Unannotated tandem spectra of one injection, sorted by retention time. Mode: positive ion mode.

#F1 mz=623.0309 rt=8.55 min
x = [623.032,540.009,558.016,477.990,393.970,475.996,415.973,413.973,541.013,455.979,226.954,457.973,158.965,216.922,351.949,349.964,291.934,289.944,290.926,352.937,336.944,287.936]
intensity = [100,93,61,61,57,27,24,21,20,20,19,18,14,13,13,12,11,11,11,10,9,9]

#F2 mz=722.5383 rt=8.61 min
x = [184.074,560.500,158.962,200.948,203.041,174.958,185.079,184.013,310.930,222.121,441.318,383.989,520.524,321.883,542.496,720.538,310.837,252.876,719.545]
intensity = [100,19,13,13,10,9,7,7,7,7,6,6,6,6,6,6,6,6,6]

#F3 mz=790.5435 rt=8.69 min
x = [722.553,184.071,723.562,226.956,200.942,185.076,216.918,174.953,186.054,378.900,594.933,724.529,258.916,243.916,723.437,163.022,545.273,386.870,394.855,723.169,166.165,722.302]
intensity = [100,78,25,17,13,11,10,8,6,6,6,6,5,5,5,5,5,5,5,5,5,5]

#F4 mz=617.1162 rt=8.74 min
x = [617.117,216.913,540.007,415.303,226.053,226.940,356.052,614.474,539.949,487.281,206.905,166.912,184.072,200.944]
intensity = [100,5,4,4,4,4,3,3,3,3,3,3,3,3]

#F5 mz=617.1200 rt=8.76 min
x = [617.112,216.918,226.960,200.950,560.266,158.952,227.033,357.061,242.839,331.958,289.928,161.099,287.881,335.204,615.483]
intensity = [100,13,6,6,4,4,4,4,4,4,3,3,3,3,3]

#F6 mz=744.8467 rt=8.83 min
x = [200.950,336.921,184.073,226.947,404.919,216.925,270.972,544.270,135.000,244.971,474.836,201.953,326.882,301.127,545.269,561.533,222.874,306.208]
intensity = [100,30,29,24,15,12,8,8,8,7,6,6,6,5,5,5,5,5]

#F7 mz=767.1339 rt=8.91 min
x = [767.133,226.952,184.074,158.962,200.953,362.922,200.934,429.343,294.935,765.560,218.897,749.108,604.532,227.955,419.001,430.342,356.070,158.928,291.913,376.883,360.861,399.169]
intensity = [100,99,28,24,18,16,16,15,13,13,12,11,11,11,10,10,10,9,9,8,8,8]

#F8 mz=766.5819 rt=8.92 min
x = [766.582,226.950,184.070,158.964,362.922,200.952,216.924,429.327,336.936,294.940,174.956,544.272,185.063,368.885,294.889,226.905,484.327,400.193,566.202,750.113]
intensity = [100,15,7,4,3,3,2,2,2,2,2,2,1,1,1,1,1,1,1,1]

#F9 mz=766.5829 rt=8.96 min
x = [766.574,226.951,200.954,184.072,362.929,586.530,185.074,216.919,422.882,158.949,294.930,419.989,186.079,429.327,270.915,291.906,418.967,484.337,560.248,270.979,135.002,218.912]
intensity = [100,9,6,4,2,2,2,1,1,1,1,1,1,1,1,1,1,1,1,1,1,1]

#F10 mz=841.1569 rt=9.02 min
x = [226.950,200.952,362.930,430.907,158.963,294.935,336.929,232.885,378.917,368.877,577.517,498.900,574.887,135.002,95.091,500.253,146.973,666.502,723.495,232.912,518.249,228.946]
intensity = [100,36,25,14,11,9,9,8,7,7,7,6,6,6,6,6,5,5,5,5,5,5]

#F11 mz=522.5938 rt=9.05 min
x = [522.594,486.272,148.000,184.887,298.351,486.238,268.293,225.036,270.314,200.947,296.326,184.070,252.873,486.204,147.965,177.002,299.034,299.055,506.366,156.174]
intensity = [100,8,8,6,6,5,4,4,4,4,4,3,3,3,3,3,3,3,3,3]

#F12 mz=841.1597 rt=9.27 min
x = [841.153,226.952,430.907,294.933,362.923,158.978,158.948,558.254,363.928,499.250,191.119,253.967]
intensity = [100,39,7,7,7,5,5,4,3,3,3,3]

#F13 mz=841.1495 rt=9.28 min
x = [841.154,226.949,200.955,362.921,158.961,558.249,299.054,430.912,294.923,158.944,284.910,709.095,160.038,161.014,366.893,460.919,219.776,543.526,630.761,216.912,223.046,300.967]
intensity = [100,60,10,10,9,8,8,8,7,6,5,5,5,5,5,5,5,5,5,5,5,4]

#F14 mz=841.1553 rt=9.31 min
x = [841.154,226.949,430.899,362.927,158.960,216.921,225.044,498.891,200.948,294.915,226.908,146.972,336.915,782.563,228.012,542.483,301.051,272.090,300.875,431.885,558.252,357.064]
intensity = [100,22,4,4,4,3,3,3,2,2,2,2,2,2,2,2,2,2,2,2,2,2]

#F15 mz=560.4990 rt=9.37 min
x = [560.494,158.964,226.944,184.890,191.034,162.054,200.947,524.440,216.926,253.086,298.255,176.068,216.895,449.260]
intensity = [100,9,8,7,5,4,4,4,4,4,4,3,3,3]

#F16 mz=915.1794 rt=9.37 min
x = [915.175,200.953,226.947,294.933,375.061,216.934,158.964,164.925,216.918,336.934,856.218,420.827,368.882,542.465,232.908,314.998,355.073,855.183,354.886,242.926,437.187,310.926]
intensity = [100,30,21,9,8,8,8,7,7,7,6,6,6,5,5,5,5,5,5,4,4,4]

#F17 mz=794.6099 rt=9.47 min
x = [794.612,666.457,226.953,216.921,542.487,667.482,200.952,725.547,543.493,218.919,146.982,726.576,158.959,502.512,325.203,352.902,174.951,365.190,586.495,294.939]
intensity = [100,11,11,11,10,10,7,7,7,6,5,4,4,3,3,3,3,3,3,3]

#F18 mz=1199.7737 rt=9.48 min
x = [1199.777,1197.754,226.953,794.616,816.613,294.938,362.901,1197.620,725.549,656.740,218.901,590.824]
intensity = [100,11,7,4,3,3,3,3,2,2,2,2]

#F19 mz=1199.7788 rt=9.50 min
x = [1199.778,1197.759,226.950,795.613,732.442,220.169,292.978,794.544,726.543,795.551]
intensity = [100,3,2,2,1,1,1,1,1,1]

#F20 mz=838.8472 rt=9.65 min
x = [226.953,430.915,294.935,362.935,158.961,227.952,216.926,158.934,218.919,430.861,200.958,566.881,498.900,363.941,625.888,228.947,200.929,778.609,184.073,274.888,520.849,226.885]
intensity = [100,24,22,22,9,8,6,5,4,4,4,4,3,3,3,3,3,3,3,3,3,3]

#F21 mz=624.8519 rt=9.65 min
x = [622.034,226.952,216.921,158.966,540.010,623.030,558.006,621.936,200.948,218.919,477.994,475.986,226.902,415.978,455.997,622.948,621.856,478.975,331.969,541.022,353.958,621.419]
intensity = [100,49,42,20,19,17,14,13,9,7,7,6,5,5,4,4,4,4,4,4,3,3]

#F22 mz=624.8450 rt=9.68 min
x = [622.036,226.949,216.923,158.962,540.003,623.039,218.920,393.975,477.983,558.016,200.951,622.966,371.967,621.757,159.969,216.881,267.943,475.984,413.965,372.916,297.264,217.930]
intensity = [100,61,43,30,21,19,15,9,8,7,6,5,5,5,5,5,5,5,4,4,4,4]

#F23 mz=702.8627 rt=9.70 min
x = [184.073,226.951,158.965,362.923,294.938,430.920,227.958,185.084,200.945,364.889,124.991,216.929,226.887,171.104,159.008,428.961,200.924,104.104,376.319,135.000,238.916,184.002]
intensity = [100,80,19,7,5,5,4,3,3,2,2,2,2,2,2,2,2,2,2,2,2,2]

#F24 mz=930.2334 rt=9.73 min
x = [930.233,226.952,200.950,725.564,158.965,666.495,362.929,216.923,726.564,384.855,352.891,270.976,361.016,422.874,336.930,386.855,667.496,159.969,354.885,394.875,357.067,371.085]
intensity = [100,14,5,4,4,4,3,3,3,2,2,2,2,2,2,2,2,2,2,2,2,2]

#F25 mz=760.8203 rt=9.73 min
x = [226.950,184.072,216.921,158.962,218.916,200.955,184.044,185.079,352.905,352.889,354.897,420.882,336.935,299.057,430.907,124.986,691.496,362.935,184.000,294.911,225.043,268.931]
intensity = [100,42,33,22,17,11,10,8,8,8,8,8,6,6,5,5,5,4,4,4,4,4]

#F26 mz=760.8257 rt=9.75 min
x = [226.951,184.074,216.923,158.961,352.894,420.878,184.037,362.909,185.080,200.942,294.937,359.025,355.070,239.095,218.921,190.907,692.527,430.931,354.890,393.214,739.637,486.936]
intensity = [100,66,65,21,21,16,10,9,8,7,7,6,6,6,5,5,5,5,5,5,5,4]

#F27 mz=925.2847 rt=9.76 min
x = [355.070,359.031,299.062,371.105,226.950,429.081,303.012,356.071,300.054,223.062,373.074,167.055,352.907,360.034,284.987,357.055,200.946,431.089,239.093,354.957,216.932,446.120]
intensity = [100,68,53,51,50,36,26,24,24,21,19,16,16,16,16,16,16,15,14,13,13,13]

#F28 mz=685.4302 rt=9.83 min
x = [685.431]
intensity = [100]

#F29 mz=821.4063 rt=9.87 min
x = [685.435,686.436,687.439,226.951,685.284,158.960,703.439,282.277,218.917,685.211,638.599,726.460,300.289,216.904,283.291,412.853,688.408,135.001,685.165,184.065,294.939,686.295]
intensity = [100,52,13,7,7,4,3,3,3,3,3,2,2,2,2,2,2,2,2,2,2,2]

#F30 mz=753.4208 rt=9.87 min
x = [685.430,686.436,226.948,216.923,687.431,615.486,496.285,685.259,685.104,200.947,218.920,552.303,149.127,284.900,685.216,686.305,615.408,667.553,240.920,280.984,686.265,284.878]
intensity = [100,39,18,13,13,5,4,4,3,3,3,3,3,3,3,3,2,2,2,2,2,2]

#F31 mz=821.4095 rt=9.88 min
x = [685.437,686.435,687.440,226.951,282.280,686.292,158.095,656.601,216.917,615.489,158.965,200.952,283.283,638.599,685.250,158.132,299.058,410.853,218.926,687.342,362.920,727.463]
intensity = [100,49,17,13,7,5,4,4,4,3,3,3,3,3,3,3,2,2,2,2,2,2]

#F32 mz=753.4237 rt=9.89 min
x = [685.433,686.435,216.922,615.487,226.935,687.426,685.292,200.957,686.343,616.497,294.942,146.974,218.922,243.925,552.329,158.966,354.866,689.452,200.939,136.990,704.444,201.154]
intensity = [100,47,21,17,14,11,9,7,7,7,5,5,5,5,4,4,4,4,4,4,4,3]

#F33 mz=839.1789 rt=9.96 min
x = [226.947,839.177,362.926,294.934,158.959,430.909,216.918,200.950,355.049,566.885,227.949,373.103,299.061,364.927,135.003,357.063,354.894,371.090,228.954,284.975,783.586,378.916]
intensity = [100,65,31,15,13,13,7,7,5,5,4,4,4,4,3,3,3,3,3,3,3,3]

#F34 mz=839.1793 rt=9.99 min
x = [226.952,839.182,362.923,430.912,158.961,294.934,356.064,224.065,216.923,227.953,498.890,359.029,355.078,299.051,225.046,836.501,371.110,285.013,184.076,566.900,685.448,222.988]
intensity = [100,58,20,19,18,11,5,4,4,4,4,4,3,3,3,3,3,3,3,3,3,3]

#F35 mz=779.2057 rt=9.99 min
x = [779.206,200.952,226.949,641.509,355.055,270.977,158.962,437.970,360.026,223.057,216.922,146.980,409.204,642.506,356.063,300.062,299.067,336.932,404.921,176.979,225.043,134.863]
intensity = [100,28,18,13,11,11,9,8,7,6,6,6,5,5,5,5,4,4,4,4,4,4]

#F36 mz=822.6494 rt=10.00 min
x = [822.646,226.949,218.919,686.440,685.416,200.951,216.925,158.961,372.109,299.028,294.925,206.887,216.902,227.955,336.908,256.962,356.065,420.880,362.903,352.903,462.776,352.878]
intensity = [100,11,7,6,6,5,5,4,4,3,3,3,3,3,3,3,3,3,3,3,3,2]

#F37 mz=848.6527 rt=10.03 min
x = [848.659,226.951,216.921,158.962,200.950,294.944,362.925,284.921,599.502,685.432,310.927,146.982,458.226,666.502,244.047,460.853,373.281,578.534,493.238,845.173,258.060,498.893]
intensity = [100,22,11,8,7,6,6,5,5,5,4,4,4,4,4,4,4,4,3,3,3,3]

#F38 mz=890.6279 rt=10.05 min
x = [822.643,823.646,824.640,226.947,822.500,823.545,822.466,844.632,823.469,352.895,845.636,401.298,824.555,200.934,218.915,276.915,824.487,158.970,216.924,825.645,355.070,823.323]
intensity = [100,47,18,9,6,6,5,5,4,4,3,3,3,2,2,2,2,2,2,2,2,2]

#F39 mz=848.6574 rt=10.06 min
x = [848.661,226.950,216.912,200.933,315.017,158.953,780.216,542.508,352.904,185.016,304.971,336.914,542.251,442.883,782.490,845.131]
intensity = [100,17,7,6,6,5,4,4,4,4,4,4,4,3,3,3]

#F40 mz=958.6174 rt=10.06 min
x = [822.643,823.645,824.642,226.951,822.503,825.658,158.968,216.921,824.542,588.821,430.916,624.854,243.940,362.911,825.596,419.258,556.818,239.097,823.502,336.924,446.897,284.928]
intensity = [100,56,24,15,9,6,5,5,4,4,3,3,3,3,3,3,3,2,2,2,2,2]

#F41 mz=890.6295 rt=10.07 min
x = [822.641,823.639,824.652,226.953,822.410,824.508,825.640,844.632,823.455,158.964,158.950,216.919,294.936,420.895,824.254,355.044,223.063,822.282,824.103,845.629,317.202,284.918]
intensity = [100,45,19,9,3,3,2,2,2,2,2,2,2,2,2,1,1,1,1,1,1,1]

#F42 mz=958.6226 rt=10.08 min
x = [822.637,823.643,824.651,822.524,226.955,822.469,352.902,824.555,825.656,362.926,822.380,270.990,158.964,200.944,216.929,823.369,608.897,297.134,825.608,956.793,227.943,478.855]
intensity = [100,50,15,11,9,7,4,4,4,3,3,3,2,2,2,2,2,2,2,2,2,2]

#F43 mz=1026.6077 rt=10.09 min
x = [822.639,823.640,226.951,844.630,822.531,824.644,845.620,823.532,846.632,824.519,430.861,216.923,336.923,420.819,556.834,420.889,822.435,270.963,466.311,591.034,548.816,362.909]
intensity = [100,45,23,19,15,13,13,9,8,5,4,4,4,4,4,4,4,3,3,3,3,3]

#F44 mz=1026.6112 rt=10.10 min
x = [822.641,823.641,824.649,226.952,844.631,845.594,844.563,823.454,822.469,422.880,824.529,420.877,506.303,825.638,158.964,216.920,825.572,685.427,436.883,824.311,227.925,844.460]
intensity = [100,42,21,21,19,9,9,7,6,5,5,5,5,4,4,3,3,3,3,3,3,3]

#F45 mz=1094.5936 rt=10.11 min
x = [822.642,823.646,226.951,824.644,844.630,845.623,822.527,352.874,216.929,546.821,294.939,556.888,844.583,823.461,692.789,559.448,913.620,420.885,158.962,912.610,581.274,270.983]
intensity = [100,52,27,23,19,17,10,6,6,6,5,5,5,5,5,5,5,4,4,4,4,4]

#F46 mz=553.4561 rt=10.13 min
x = [550.627,551.626,553.451,216.919,551.552,550.503,226.951,158.969,551.509,298.327,551.327,280.997,298.354,213.009,121.098,188.995,134.986,296.315]
intensity = [100,71,40,16,11,9,7,6,6,5,4,4,4,3,3,3,3,3]

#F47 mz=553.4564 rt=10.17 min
x = [550.623,551.631,550.578,551.575,216.919,226.950,553.456,298.349,158.963,263.095,299.364]
intensity = [100,80,31,24,16,15,15,14,13,5,5]

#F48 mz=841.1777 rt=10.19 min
x = [226.949,839.167,841.181,362.927,430.907,294.930,158.963,498.899,200.952,838.951,839.021,274.882,146.985,270.976,174.938,298.000,294.848,158.145,362.859,429.276,336.910]
intensity = [100,36,24,19,16,14,8,4,4,3,3,3,3,3,3,3,2,2,2,2,2]

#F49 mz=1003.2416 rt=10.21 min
x = [1003.246,355.060,371.101,299.055,226.953,359.028,429.096,356.062,357.051,430.089,223.065,358.997,373.084,445.119,358.055,361.023,374.089,297.080,300.059,360.021,225.036,200.935]
intensity = [100,7,6,6,6,4,4,4,3,3,3,2,2,2,2,2,2,2,2,2,2,2]

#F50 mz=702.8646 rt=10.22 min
x = [226.949,184.071,158.961,362.928,430.909,184.039,294.936,227.953,228.937,200.950,216.927,632.553,223.077]
intensity = [100,49,30,10,5,5,5,3,3,3,3,3,2]

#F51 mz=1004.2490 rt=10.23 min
x = [1004.248,226.950,299.061,355.066,357.070,356.069,371.101,1002.687,158.966,361.024,359.031,373.096,360.029,1002.737,430.913,431.095,372.083,300.061,430.099,223.066,375.078,362.920]
intensity = [100,7,4,4,3,3,3,2,2,2,2,2,2,2,2,2,2,2,2,2,2,2]

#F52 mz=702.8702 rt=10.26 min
x = [226.950,184.073,158.965,362.919,294.943,227.956,158.942,185.078,226.891,430.907,159.968,228.961,498.910,632.543,634.555,184.961,216.921,256.922,701.262,267.897]
intensity = [100,47,25,10,8,5,5,4,4,3,2,2,2,2,2,2,2,1,1,1]

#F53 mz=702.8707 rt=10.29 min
x = [226.951,184.070,158.963,362.919,184.043,227.951,200.947,226.895,294.943,632.553,185.071,301.217,134.996,156.991,430.923,227.850,159.977,228.963,429.238,124.988]
intensity = [100,39,22,9,6,4,3,3,3,3,3,2,2,2,2,2,2,2,2,2]

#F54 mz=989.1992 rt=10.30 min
x = [989.195,226.949,158.966,216.917,362.933,430.916,855.697,854.688,447.913,726.581,856.667,822.639,378.910,985.667,634.870,270.974,855.633,583.882,238.961,311.012,515.888,420.834]
intensity = [100,40,22,16,13,12,10,8,8,7,7,7,7,7,6,6,6,6,6,6,6,5]

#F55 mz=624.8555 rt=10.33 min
x = [622.026,226.950,158.967,216.920,623.039,477.997,540.010,393.969,558.026,475.988,292.928,541.013,621.883,218.909,623.332,218.993,352.893,413.951,539.919,415.977,200.955,207.966]
intensity = [100,50,42,34,24,14,13,11,10,9,8,8,7,6,6,6,6,6,5,5,5,5]

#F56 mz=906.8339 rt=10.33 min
x = [226.948,362.926,430.914,294.938,158.961,216.914,218.915,840.649,363.937,227.963,226.896,498.897,227.928,228.958,336.918,244.988,294.895,352.885,227.906,838.689,568.791,341.956]
intensity = [100,29,17,14,13,13,8,7,5,4,4,4,4,4,4,4,4,4,3,3,3,3]

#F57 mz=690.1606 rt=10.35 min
x = [690.155,226.950,216.919,361.024,360.027,240.096,167.053,158.958,241.089,686.427,226.045,359.030,352.887,239.097,355.058,342.993,431.084,286.007,618.513,687.431,95.082,432.051]
intensity = [100,88,77,44,30,29,27,25,22,21,21,16,16,16,14,14,14,14,13,13,12,11]

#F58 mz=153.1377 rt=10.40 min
x = [153.136,125.109,137.081]
intensity = [100,14,5]

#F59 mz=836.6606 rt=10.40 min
x = [226.952,836.658,362.926,430.910,158.966,294.940,216.926,200.955,270.963,356.057,158.934,227.964,498.901,226.865,135.003,241.028,199.128,363.919,225.046,244.966]
intensity = [100,59,28,17,11,10,5,4,4,3,3,3,3,3,2,2,2,2,2,2]

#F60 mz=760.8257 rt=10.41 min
x = [226.949,216.923,184.075,218.920,352.889,200.956,294.931,227.961,362.910,420.871,270.978,312.048,430.931,158.965,362.883,287.030,490.868,282.879,421.231,162.914,404.919]
intensity = [100,68,55,18,18,13,11,11,10,8,7,7,7,7,6,5,5,5,5,5,5]

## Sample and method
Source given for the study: animalia
Mass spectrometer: maXis
Preparation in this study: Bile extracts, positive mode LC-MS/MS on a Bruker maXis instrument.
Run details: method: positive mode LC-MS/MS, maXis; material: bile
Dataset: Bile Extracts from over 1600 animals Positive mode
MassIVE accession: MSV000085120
